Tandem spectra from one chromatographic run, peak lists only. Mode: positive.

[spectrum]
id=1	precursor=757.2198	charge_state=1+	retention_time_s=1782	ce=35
287.0818: 827
433.0255: 999
449.0427: 16
594.8517: 318

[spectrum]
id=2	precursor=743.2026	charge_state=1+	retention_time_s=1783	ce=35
303.1133: 686
448.9271: 999
465.1794: 21
597.0502: 14
610.9106: 457

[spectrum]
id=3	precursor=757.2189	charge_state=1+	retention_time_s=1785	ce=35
287.1207: 779
432.9825: 999
433.8121: 12
449.0485: 13
594.8751: 324
611.1041: 10

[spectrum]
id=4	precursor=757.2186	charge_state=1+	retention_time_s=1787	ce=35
287.0631: 829
433.0551: 999
449.1412: 14
594.3907: 21
595.0634: 316
610.9413: 11

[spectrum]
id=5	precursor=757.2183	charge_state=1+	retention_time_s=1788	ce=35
287.1215: 786
433.0180: 999
449.1674: 19
594.3918: 24
595.0392: 278

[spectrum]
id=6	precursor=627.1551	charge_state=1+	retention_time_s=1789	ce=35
303.1954: 13
319.0342: 383
320.0890: 32
465.0067: 999
465.9550: 87
480.9812: 30

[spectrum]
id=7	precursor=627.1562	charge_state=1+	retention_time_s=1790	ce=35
319.0814: 318
320.1185: 14
465.0219: 999
466.0330: 60
481.0399: 28

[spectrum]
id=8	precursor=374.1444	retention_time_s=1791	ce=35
177.0358: 205
179.9728: 28
195.0379: 999
196.1151: 26
199.1621: 57
211.8736: 78
241.1779: 14
277.3123: 12
327.0942: 165
328.0994: 81
329.1187: 22
338.1965: 33
338.9758: 145
355.1736: 17
355.7992: 12
356.7004: 149

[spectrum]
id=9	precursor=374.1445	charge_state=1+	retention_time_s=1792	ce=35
177.1622: 224
180.0463: 28
195.0135: 999
196.1364: 16
199.1800: 61
211.9660: 91
327.1687: 120
328.1260: 56
329.1378: 23
338.8527: 135
354.9498: 13

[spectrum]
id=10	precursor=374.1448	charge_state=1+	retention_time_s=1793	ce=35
177.0264: 228
180.0921: 24
194.9891: 999
196.1392: 24
199.0804: 76
211.9755: 79
241.1320: 11
277.1270: 16
327.1306: 111
328.1872: 55
329.2796: 10
338.2617: 18
338.9240: 125
353.6715: 12
355.1828: 15
356.0204: 25
356.6615: 114

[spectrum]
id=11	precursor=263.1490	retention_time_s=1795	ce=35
129.1186: 21
209.1691: 31
226.8872: 999
227.9372: 35
245.0081: 771
246.0583: 30

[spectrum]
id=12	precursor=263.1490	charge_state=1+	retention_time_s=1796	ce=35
128.9625: 18
209.1219: 37
226.9408: 999
227.9713: 24
244.9513: 802
246.0276: 15

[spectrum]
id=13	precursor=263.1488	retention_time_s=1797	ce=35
129.0549: 17
209.0480: 34
226.9679: 999
227.8965: 10
244.9692: 752
246.0040: 11

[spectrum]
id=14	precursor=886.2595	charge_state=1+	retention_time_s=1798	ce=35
256.1710: 27
274.0359: 334
287.0916: 200
292.0629: 272
361.0074: 53
426.2333: 18
433.0717: 235
435.9917: 16
453.8632: 999
534.0002: 20
578.9718: 24
579.9011: 19
593.9367: 26
594.9688: 162
660.3461: 18
738.2104: 16
739.9498: 31
866.2004: 25

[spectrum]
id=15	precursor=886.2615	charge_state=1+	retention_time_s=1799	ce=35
255.8681: 39
273.8882: 378
287.1790: 180
292.0700: 341
360.8557: 20
433.0148: 307
435.9366: 23
453.9443: 999
564.2293: 20
579.7163: 18
594.3549: 65
595.1195: 142
623.4811: 16
722.0871: 16
723.9519: 30
731.2092: 14
739.9252: 43
859.5961: 27

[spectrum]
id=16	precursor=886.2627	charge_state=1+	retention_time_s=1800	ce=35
255.9545: 19
273.8652: 342
287.0585: 204
292.1087: 214
361.1603: 32
433.1082: 244
435.9457: 39
453.8854: 999
564.0081: 15
577.3022: 14
594.4081: 84
595.0127: 147
596.0636: 16
599.8018: 19
724.8517: 28
729.1664: 14
740.1687: 33
756.6545: 12

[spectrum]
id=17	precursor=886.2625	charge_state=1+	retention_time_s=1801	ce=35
273.8985: 311
287.2070: 204
292.0180: 318
361.1730: 31
433.0040: 253
435.8833: 29
449.0293: 20
454.0764: 999
564.0366: 19
577.1872: 13
580.0643: 16
582.0681: 16
594.0686: 49
595.0076: 214
723.9907: 17
732.0529: 14
780.1091: 13
868.3489: 17

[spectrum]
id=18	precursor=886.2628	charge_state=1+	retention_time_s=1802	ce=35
256.0085: 16
273.9937: 344
287.1023: 207
291.9200: 220
361.1404: 30
432.9934: 215
436.0090: 26
453.9033: 999
593.0458: 33
594.3127: 32
594.9843: 225
595.9894: 49
723.8083: 20
727.3024: 16
740.1329: 19
741.0780: 22
799.1196: 19
839.6801: 15

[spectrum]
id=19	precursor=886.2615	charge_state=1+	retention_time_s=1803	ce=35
273.9998: 397
287.0916: 150
292.1059: 235
361.0535: 37
433.0886: 209
436.1775: 35
449.0358: 38
453.2057: 95
453.9125: 999
594.1107: 68
594.9850: 379
596.0556: 114
597.2807: 52
739.8403: 61
751.0590: 38
772.1420: 30
798.8861: 46
868.0042: 49

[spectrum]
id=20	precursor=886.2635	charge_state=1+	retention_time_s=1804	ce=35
273.9784: 254
287.1789: 158
290.9958: 37
292.1169: 356
426.9066: 38
432.9727: 180
436.1335: 49
453.8766: 999
454.5056: 36
594.8986: 213
596.1198: 193
596.9407: 74
714.9690: 36
716.0176: 40
751.0485: 35
756.4736: 65
868.2745: 44
871.3793: 42

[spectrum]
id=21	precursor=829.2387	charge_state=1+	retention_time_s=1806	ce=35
287.0498: 956
432.9589: 999
448.9740: 19
594.9999: 25
683.0708: 35
809.4374: 15

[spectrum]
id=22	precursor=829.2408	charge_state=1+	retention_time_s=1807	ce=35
287.0869: 999
287.7466: 14
430.9586: 10
432.9428: 981
595.0385: 10
683.1891: 15

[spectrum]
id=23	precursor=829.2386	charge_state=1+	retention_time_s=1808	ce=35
287.0591: 997
397.2708: 11
433.0263: 999
595.0292: 17

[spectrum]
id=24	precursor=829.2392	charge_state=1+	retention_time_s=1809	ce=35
287.1489: 999
433.0090: 986
594.9683: 10
683.0955: 17

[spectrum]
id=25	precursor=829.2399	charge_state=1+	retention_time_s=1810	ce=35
287.1687: 996
432.9839: 999
595.0270: 18
682.9362: 21

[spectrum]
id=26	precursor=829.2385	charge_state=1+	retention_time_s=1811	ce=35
287.0567: 999
432.9891: 955
594.7207: 16
682.9977: 15

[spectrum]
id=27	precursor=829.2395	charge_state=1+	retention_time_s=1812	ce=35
287.0961: 999
432.9810: 972
594.9830: 20
683.0778: 24

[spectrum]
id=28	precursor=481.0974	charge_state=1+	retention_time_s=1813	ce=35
319.0662: 999
320.0416: 28

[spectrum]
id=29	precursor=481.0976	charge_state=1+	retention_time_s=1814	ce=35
319.0318: 999
320.0942: 19

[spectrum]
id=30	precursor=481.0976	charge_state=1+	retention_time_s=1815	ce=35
319.0724: 999
320.1526: 30

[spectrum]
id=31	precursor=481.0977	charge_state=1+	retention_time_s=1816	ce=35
319.0662: 999
320.0853: 33

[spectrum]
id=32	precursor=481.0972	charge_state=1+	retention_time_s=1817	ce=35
319.0597: 999
320.0716: 20

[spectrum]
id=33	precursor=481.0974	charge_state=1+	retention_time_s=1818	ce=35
319.0579: 999
320.0682: 32

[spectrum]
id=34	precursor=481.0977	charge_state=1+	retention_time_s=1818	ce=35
319.0623: 999
320.0991: 27

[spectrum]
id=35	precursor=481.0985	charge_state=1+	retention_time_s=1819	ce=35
319.0272: 999
320.1672: 31

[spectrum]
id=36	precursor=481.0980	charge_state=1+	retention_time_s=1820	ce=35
319.0347: 999
320.0705: 33

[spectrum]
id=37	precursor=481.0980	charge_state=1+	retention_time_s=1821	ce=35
319.1335: 999
320.1141: 15

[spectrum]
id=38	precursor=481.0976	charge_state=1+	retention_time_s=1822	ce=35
319.1069: 999
320.0273: 41

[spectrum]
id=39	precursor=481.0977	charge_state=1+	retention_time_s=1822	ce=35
319.0651: 999
320.1131: 35

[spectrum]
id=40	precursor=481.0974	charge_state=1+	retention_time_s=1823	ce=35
319.0592: 999
320.0842: 27

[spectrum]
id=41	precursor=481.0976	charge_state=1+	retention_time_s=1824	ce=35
319.0641: 999
320.1345: 21

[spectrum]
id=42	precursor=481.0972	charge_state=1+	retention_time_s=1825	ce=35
319.0699: 999
320.0834: 21

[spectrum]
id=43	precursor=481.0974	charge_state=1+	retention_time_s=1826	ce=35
319.0932: 999
319.9698: 23

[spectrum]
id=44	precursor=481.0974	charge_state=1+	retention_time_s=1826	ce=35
319.0132: 999
320.1266: 23

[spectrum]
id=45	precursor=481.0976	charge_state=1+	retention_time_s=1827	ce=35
319.0421: 999
320.1093: 28

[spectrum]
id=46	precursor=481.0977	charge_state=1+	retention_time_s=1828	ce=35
319.0131: 999
320.0744: 24

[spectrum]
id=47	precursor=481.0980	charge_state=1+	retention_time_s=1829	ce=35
319.0305: 999
320.0788: 41

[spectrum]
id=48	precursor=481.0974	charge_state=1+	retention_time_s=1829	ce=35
319.0258: 999
320.1114: 26

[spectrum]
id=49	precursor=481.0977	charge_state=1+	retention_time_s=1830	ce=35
319.0619: 999
320.0909: 22

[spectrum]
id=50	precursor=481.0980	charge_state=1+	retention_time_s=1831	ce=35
319.0622: 999
320.0505: 31

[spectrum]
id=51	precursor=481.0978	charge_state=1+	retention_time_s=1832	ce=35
319.0699: 999
320.1213: 38

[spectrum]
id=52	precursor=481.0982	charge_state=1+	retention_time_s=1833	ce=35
319.0811: 999
320.1278: 16

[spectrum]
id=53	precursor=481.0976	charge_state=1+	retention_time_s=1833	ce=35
319.0711: 999
320.0222: 21

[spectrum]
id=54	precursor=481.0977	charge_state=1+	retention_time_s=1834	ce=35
319.0840: 999
320.1316: 28

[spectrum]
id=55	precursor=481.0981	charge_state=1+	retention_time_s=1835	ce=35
319.1312: 999

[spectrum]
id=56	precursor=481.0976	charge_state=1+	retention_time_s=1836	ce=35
319.1441: 999
320.0920: 24

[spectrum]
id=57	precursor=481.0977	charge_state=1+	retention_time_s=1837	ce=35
319.0898: 999
320.1220: 33

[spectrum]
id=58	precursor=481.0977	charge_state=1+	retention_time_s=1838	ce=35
319.0961: 999
320.0298: 40

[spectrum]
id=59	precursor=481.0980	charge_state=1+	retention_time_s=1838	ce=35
319.0486: 999
320.1024: 26

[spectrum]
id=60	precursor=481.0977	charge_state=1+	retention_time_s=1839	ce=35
319.0985: 999
320.0352: 51

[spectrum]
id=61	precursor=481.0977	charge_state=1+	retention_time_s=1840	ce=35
319.1318: 999
320.1333: 24

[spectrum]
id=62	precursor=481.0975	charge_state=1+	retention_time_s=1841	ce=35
319.0590: 999
320.0954: 34

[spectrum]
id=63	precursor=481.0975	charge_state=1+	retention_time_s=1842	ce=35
319.0966: 999
320.0563: 31

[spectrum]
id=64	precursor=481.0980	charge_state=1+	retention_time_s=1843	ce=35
319.0479: 999
320.0797: 33

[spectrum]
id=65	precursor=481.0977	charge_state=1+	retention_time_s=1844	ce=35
319.0578: 999
320.1223: 25

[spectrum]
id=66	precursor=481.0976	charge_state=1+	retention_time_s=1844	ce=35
319.0396: 999
320.1070: 14

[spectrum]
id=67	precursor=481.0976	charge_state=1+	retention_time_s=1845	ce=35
319.0583: 999
320.1013: 21

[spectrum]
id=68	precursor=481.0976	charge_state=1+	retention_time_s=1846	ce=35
319.0652: 999
320.0903: 29

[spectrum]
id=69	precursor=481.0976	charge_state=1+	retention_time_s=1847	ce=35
319.1151: 999
320.1257: 12

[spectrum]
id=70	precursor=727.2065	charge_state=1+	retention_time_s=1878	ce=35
287.1461: 460
432.9519: 999
449.1678: 83
581.0189: 50
594.8821: 303

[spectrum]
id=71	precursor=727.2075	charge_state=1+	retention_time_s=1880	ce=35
287.1066: 475
432.9489: 999
449.1350: 74
581.1630: 46
594.3700: 24
594.9863: 276

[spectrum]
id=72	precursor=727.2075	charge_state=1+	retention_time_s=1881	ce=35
287.1545: 426
433.0417: 999
449.1068: 67
581.1281: 52
594.9161: 279

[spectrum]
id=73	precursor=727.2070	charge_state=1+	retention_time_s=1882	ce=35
287.1100: 481
433.0283: 999
449.0375: 62
581.0883: 43
595.0095: 325

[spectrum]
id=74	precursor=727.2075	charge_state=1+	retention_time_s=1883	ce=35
287.0855: 437
432.9688: 999
449.0268: 53
581.0612: 37
594.3300: 26
595.0133: 376

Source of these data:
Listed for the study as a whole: Lotus japonicus, blank sample
MS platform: LTQ-FT (Thermo Fisher Scientific)
This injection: tissue: flower; ecotype: MG-20; organism: Lotus japonicus
Data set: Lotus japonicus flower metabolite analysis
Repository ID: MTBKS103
